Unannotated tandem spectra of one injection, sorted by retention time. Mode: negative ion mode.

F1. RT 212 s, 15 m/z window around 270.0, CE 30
118.96 202
121.03 386
127.11 599
134.04 1000
146.96 536
147.01 137
174.96 206
220.93 125
233.16 98
248.92 124

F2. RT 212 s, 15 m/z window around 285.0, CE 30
118.96 214
130.98 279
132.98 268
134.04 104
135.04 108
146.96 1000
158.98 159
160.98 114
174.95 596
220.93 129

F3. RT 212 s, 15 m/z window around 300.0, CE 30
118.96 179
146.96 1000
148.96 32
174.96 789
192.93 41
220.15 31
220.93 80
221.15 63
236.10 41
295.14 63

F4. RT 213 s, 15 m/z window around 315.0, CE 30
146.96 385
196.94 304
220.93 320
236.91 1000
264.90 662
278.92 282
288.88 298
298.88 275
302.88 269
306.92 293

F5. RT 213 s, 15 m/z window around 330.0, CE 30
68.99 1000
146.96 322
166.99 669
183.01 295
195.00 560
236.91 312
278.92 586
294.90 420
298.87 416
326.87 526

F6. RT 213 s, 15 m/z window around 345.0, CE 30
146.96 215
180.96 267
183.01 609
199.01 192
220.93 208
266.94 196
282.93 187
310.92 193
341.18 1000
342.18 203

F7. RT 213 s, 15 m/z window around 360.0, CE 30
126.90 773
183.01 899
195.00 555
236.91 997
264.90 1000
280.89 533
326.87 583
326.90 658
334.91 636
355.16 614

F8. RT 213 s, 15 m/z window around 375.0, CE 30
104.99 566
118.97 464
119.00 474
146.96 1000
217.11 972
222.99 456
264.90 482
266.90 653
322.89 454
350.89 496

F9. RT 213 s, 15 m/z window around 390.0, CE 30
118.96 624
132.98 1000
146.96 778
174.95 681
215.11 396
231.09 951
232.95 366
245.11 376
260.94 474
382.86 384

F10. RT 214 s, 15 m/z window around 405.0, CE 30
118.97 184
146.96 1000
174.96 319
220.93 128
229.08 177
231.09 129
248.92 158
259.09 737
276.92 201
382.86 144

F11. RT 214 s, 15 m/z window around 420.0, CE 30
118.96 240
146.96 1000
160.97 154
174.95 707
220.93 167
276.92 148
290.19 134
305.69 150
356.90 179
366.88 294

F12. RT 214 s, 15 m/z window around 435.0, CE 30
57.03 171
146.96 1000
174.95 791
180.97 368
236.91 171
264.90 269
278.92 141
354.86 245
382.86 408
410.85 170

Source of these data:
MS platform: Thermo Q Exactive Orbitrap
Method: negative ion mode, C18 reversed phase
Material: small molecule standard mixes
Run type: standard
This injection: pulldowngroup: standards; sample source: standards (STD); chromatography: Reversed phase; Thermo Hypersil GOLD aQ C18 (100 x 2.1mm,1.9um)
Study: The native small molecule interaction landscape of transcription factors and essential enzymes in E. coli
